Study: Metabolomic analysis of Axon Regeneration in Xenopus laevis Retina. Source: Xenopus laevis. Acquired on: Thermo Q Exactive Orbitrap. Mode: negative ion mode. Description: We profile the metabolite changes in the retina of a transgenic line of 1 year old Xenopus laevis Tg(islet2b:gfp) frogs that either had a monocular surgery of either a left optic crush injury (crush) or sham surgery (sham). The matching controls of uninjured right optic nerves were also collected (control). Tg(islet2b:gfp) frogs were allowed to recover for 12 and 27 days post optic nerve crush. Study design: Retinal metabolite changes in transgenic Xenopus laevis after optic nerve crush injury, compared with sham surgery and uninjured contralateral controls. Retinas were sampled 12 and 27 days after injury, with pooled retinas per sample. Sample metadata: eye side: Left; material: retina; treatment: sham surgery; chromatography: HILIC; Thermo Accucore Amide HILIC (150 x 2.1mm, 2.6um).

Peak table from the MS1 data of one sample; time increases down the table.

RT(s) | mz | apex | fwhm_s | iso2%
7 | 187.8609 | 1.2e4 | 8 | -
8 | 316.9480 | 2.3e4 | 6 | -
8 | 107.9926 | 2.0e4 | 4 | -
8 | 264.9346 | 1.6e4 | 5 | -
8 | 139.0009 | 1.4e4 | 4 | -
8 | 188.9325 | 8.9e3 | 12 | -
8 | 325.1845 | 8.3e3 | 8 | -
8 | 197.8893 | 8.1e3 | 6 | -
8 | 311.1690 | 7.0e3 | 8 | -
8 | 452.9232 | 6.5e3 | 6 | -
8 | 238.9315 | 5.9e3 | 7 | -
8 | 298.9432 | 5.5e3 | 8 | -
8 | 119.9459 | 4.2e3 | 8 | -
8 | 165.8358 | 3.7e3 | 6 | -
8 | 172.9405 | 3.6e3 | 7 | -
8 | 308.7696 | 3.4e3 | 7 | -
8 | 130.9566 | 3.0e3 | 8 | -
8 | 87.7160 | 2.5e3 | 7 | -
9 | 82.9706 | 4.2e4 | 5 | -
9 | 189.9310 | 2.2e4 | 5 | -
9 | 232.7636 | 1.2e4 | 7 | -
9 | 159.8686 | 9.5e3 | 8 | -
9 | 332.9221 | 8.4e3 | 12 | -
10 | 384.9357 | 1.3e4 | 7 | -
10 | 196.9465 | 1.2e4 | 8 | -
10 | 339.2002 | 3.2e3 | 14 | -
12 | 789.4346 | 2.8e3 | 12 | -
14 | 157.8703 | 1.7e4 | 4 | -
14 | 82.9528 | 1.2e4 | 5 | -
14 | 177.8648 | 1.1e4 | 10 | -
14 | 381.1603 | 1.1e4 | 5 | -
14 | 256.0495 | 8.0e3 | 4 | -
14 | 98.9056 | 7.3e3 | 5 | -
14 | 92.9268 | 6.8e3 | 6 | -
14 | 228.9939 | 6.0e3 | 4 | -
14 | 100.9038 | 4.2e3 | 9 | -
14 | 391.1892 | 4.1e3 | 5 | -
14 | 126.9348 | 3.4e3 | 4 | -
15 | 170.8701 | 4.7e4 | 4 | -
15 | 180.8990 | 4.5e4 | 5 | -
15 | 157.8715 | 4.2e4 | 4 | -
15 | 180.9724 | 3.9e4 | 3 | -
15 | 305.9634 | 3.1e4 | 3 | -
15 | 158.8459 | 3.1e4 | 4 | -
15 | 201.8015 | 3.0e4 | 5 | -
15 | 307.9609 | 3.0e4 | 4 | 41
15 | 139.0010 | 2.9e4 | 5 | -
15 | 172.8671 | 2.7e4 | 5 | -
15 | 248.9605 | 2.0e4 | 4 | -
15 | 189.9310 | 1.9e4 | 4 | -
15 | 186.1031 | 1.6e4 | 4 | -
15 | 148.0065 | 1.5e4 | 5 | -
15 | 214.1346 | 1.5e4 | 5 | -
15 | 166.8324 | 1.5e4 | 4 | -
15 | 135.9700 | 1.4e4 | 4 | -
15 | 146.9377 | 1.4e4 | 4 | -
15 | 258.9160 | 1.4e4 | 3 | -
15 | 182.8960 | 1.4e4 | 5 | -
15 | 193.8150 | 1.4e4 | 5 | -
15 | 255.8222 | 1.3e4 | 4 | -
15 | 164.0040 | 1.3e4 | 5 | -
15 | 235.9259 | 1.2e4 | 5 | -
15 | 200.1188 | 1.1e4 | 5 | -
15 | 129.9747 | 1.1e4 | 5 | -
15 | 161.8416 | 1.1e4 | 4 | -
15 | 178.8147 | 1.1e4 | 5 | -
15 | 191.8545 | 1.0e4 | 4 | -
15 | 257.8193 | 1.0e4 | 4 | -
15 | 105.9592 | 9.1e3 | 6 | -
15 | 123.9010 | 9.0e3 | 4 | -
15 | 173.0843 | 8.5e3 | 4 | -
15 | 179.8616 | 7.5e3 | 6 | -
15 | 224.8032 | 7.2e3 | 5 | -
15 | 227.7936 | 5.1e3 | 4 | -
15 | 196.8108 | 4.8e3 | 5 | -
15 | 260.1406 | 4.1e3 | 7 | -
15 | 383.1573 | 4.1e3 | 5 | -
15 | 993.5762 | 3.9e3 | 6 | -
15 | 259.8163 | 3.9e3 | 3 | -
15 | 209.0613 | 3.2e3 | 4 | -
15 | 161.8490 | 3.0e3 | 4 | -
15 | 232.1089 | 2.9e3 | 4 | -
15 | 87.7130 | 2.6e3 | 13 | -
15 | 249.9421 | 2.6e3 | 4 | -
15 | 135.0037 | 2.5e3 | 8 | -
19 | 789.3974 | 2.5e3 | 8 | -
20 | 305.9634 | 1.9e4 | 6 | -
20 | 186.0013 | 4.0e3 | 8 | -
21 | 82.9706 | 4.7e4 | 6 | -
21 | 221.8002 | 4.0e4 | 7 | -
21 | 180.8989 | 2.7e4 | 6 | -
21 | 107.9927 | 2.2e4 | 3 | -
21 | 137.0081 | 1.5e4 | 5 | -
21 | 128.9585 | 1.2e4 | 4 | -
21 | 102.9556 | 1.1e4 | 3 | -
21 | 189.9310 | 1.0e4 | 6 | -
21 | 179.9020 | 5.5e3 | 6 | -
21 | 248.8869 | 5.5e3 | 5 | -
21 | 196.9464 | 4.7e3 | 4 | -
21 | 118.0135 | 4.3e3 | 5 | -
21 | 192.9283 | 4.3e3 | 4 | -
22 | 87.7164 | 2.3e3 | 23 | -
28 | 212.9787 | 4.6e4 | 12 | -
28 | 135.9699 | 8.2e3 | 5 | -
29 | 177.8648 | 1.9e4 | 6 | -
29 | 144.9908 | 1.5e4 | 19 | -
29 | 84.9499 | 3.7e3 | 19 | -
30 | 180.8989 | 4.3e4 | 6 | -
30 | 180.9724 | 3.6e4 | 3 | -
30 | 159.8685 | 1.8e4 | 5 | -
30 | 186.1030 | 1.6e4 | 12 | -
30 | 68.9944 | 1.5e4 | 10 | -
30 | 105.9592 | 1.3e4 | 5 | -
30 | 98.9056 | 1.1e4 | 4 | -
30 | 192.9283 | 8.8e3 | 5 | -
30 | 129.9747 | 8.4e3 | 3 | -
30 | 138.0046 | 7.5e3 | 8 | -
30 | 179.8632 | 5.0e3 | 8 | -
30 | 332.9221 | 4.6e3 | 5 | -
30 | 87.7133 | 2.8e3 | 15 | -
30 | 400.9095 | 2.6e3 | 18 | -
30 | 789.4147 | 2.4e3 | 13 | -
31 | 158.8700 | 4.0e3 | 9 | -
32 | 181.8600 | 3.8e3 | 5 | -
35 | 159.8685 | 1.6e4 | 4 | -
35 | 238.8582 | 4.6e3 | 9 | -
35 | 87.7146 | 2.5e3 | 20 | -
36 | 139.0009 | 4.1e4 | 17 | -
36 | 307.9609 | 4.1e4 | 18 | -
36 | 180.9724 | 3.5e4 | 3 | -
36 | 107.9927 | 3.4e4 | 9 | -
36 | 142.8957 | 3.2e4 | 15 | -
36 | 102.9556 | 1.8e4 | 7 | -
36 | 105.9592 | 1.6e4 | 14 | -
36 | 190.9999 | 1.6e4 | 14 | -
36 | 309.9585 | 1.6e4 | 14 | -
36 | 82.9528 | 1.5e4 | 14 | -
36 | 192.9283 | 9.4e3 | 7 | -
36 | 178.8797 | 6.0e3 | 19 | -
36 | 250.1117 | 5.4e3 | 7 | -
36 | 108.9345 | 5.2e3 | 12 | -
36 | 100.9038 | 5.2e3 | 7 | -
36 | 171.8703 | 5.0e3 | 13 | -
36 | 332.9222 | 4.9e3 | 10 | -
36 | 92.9268 | 4.2e3 | 13 | -
36 | 236.0959 | 3.8e3 | 15 | -
36 | 218.8169 | 3.5e3 | 12 | -
36 | 178.9036 | 3.4e3 | 16 | -
36 | 382.1638 | 3.2e3 | 13 | -
36 | 182.8994 | 3.0e3 | 22 | -
36 | 89.0231 | 3.0e3 | 12 | -
37 | 138.0046 | 1.2e4 | 7 | -
37 | 383.1574 | 5.4e3 | 13 | -
37 | 146.8909 | 4.3e3 | 17 | -
37 | 136.8647 | 3.3e3 | 13 | -
37 | 208.9875 | 3.2e3 | 8 | -
37 | 116.9274 | 3.1e3 | 13 | -
37 | 118.9297 | 3.0e3 | 17 | -
37 | 130.9566 | 2.9e3 | 18 | -
37 | 98.9478 | 2.6e3 | 12 | -
37 | 189.8919 | 2.4e3 | 16 | -
37 | 88.0027 | 2.4e3 | 12 | -
38 | 181.8602 | 3.9e3 | 9 | -
39 | 305.9634 | 4.5e4 | 18 | -
39 | 157.8703 | 3.9e4 | 12 | -
39 | 172.8672 | 3.8e4 | 14 | -
39 | 421.2270 | 3.6e4 | 12 | -
39 | 158.8459 | 3.6e4 | 12 | -
39 | 128.9585 | 3.4e4 | 8 | -
39 | 189.9310 | 3.2e4 | 7 | -
39 | 248.9605 | 3.2e4 | 10 | -
39 | 146.9377 | 2.9e4 | 12 | -
39 | 148.0065 | 2.3e4 | 12 | -
39 | 186.1031 | 2.2e4 | 8 | -
39 | 159.8686 | 2.2e4 | 5 | -
39 | 182.8961 | 2.2e4 | 12 | -
39 | 135.9700 | 2.2e4 | 5 | -
39 | 178.8148 | 2.0e4 | 12 | -
39 | 177.8648 | 2.0e4 | 15 | -
39 | 214.1346 | 2.0e4 | 12 | -
39 | 235.9260 | 1.9e4 | 12 | -
39 | 200.1188 | 1.8e4 | 12 | -
39 | 219.0966 | 1.8e4 | 12 | -
39 | 176.8167 | 1.7e4 | 12 | -
39 | 258.9160 | 1.7e4 | 12 | -
39 | 316.9481 | 1.6e4 | 12 | -
39 | 129.9748 | 1.6e4 | 7 | -
39 | 144.8939 | 1.6e4 | 13 | -
39 | 126.8799 | 1.4e4 | 6 | -
39 | 255.8222 | 1.3e4 | 13 | -
39 | 191.8546 | 1.3e4 | 12 | -
39 | 257.8193 | 1.3e4 | 12 | -
39 | 256.0496 | 1.3e4 | 12 | -
39 | 179.9021 | 1.3e4 | 12 | -
39 | 231.9315 | 1.3e4 | 4 | -
39 | 232.7636 | 1.2e4 | 8 | -
39 | 230.7661 | 1.1e4 | 18 | -
39 | 173.0843 | 1.1e4 | 7 | -
39 | 248.8871 | 1.1e4 | 12 | -
39 | 186.0014 | 1.1e4 | 6 | -
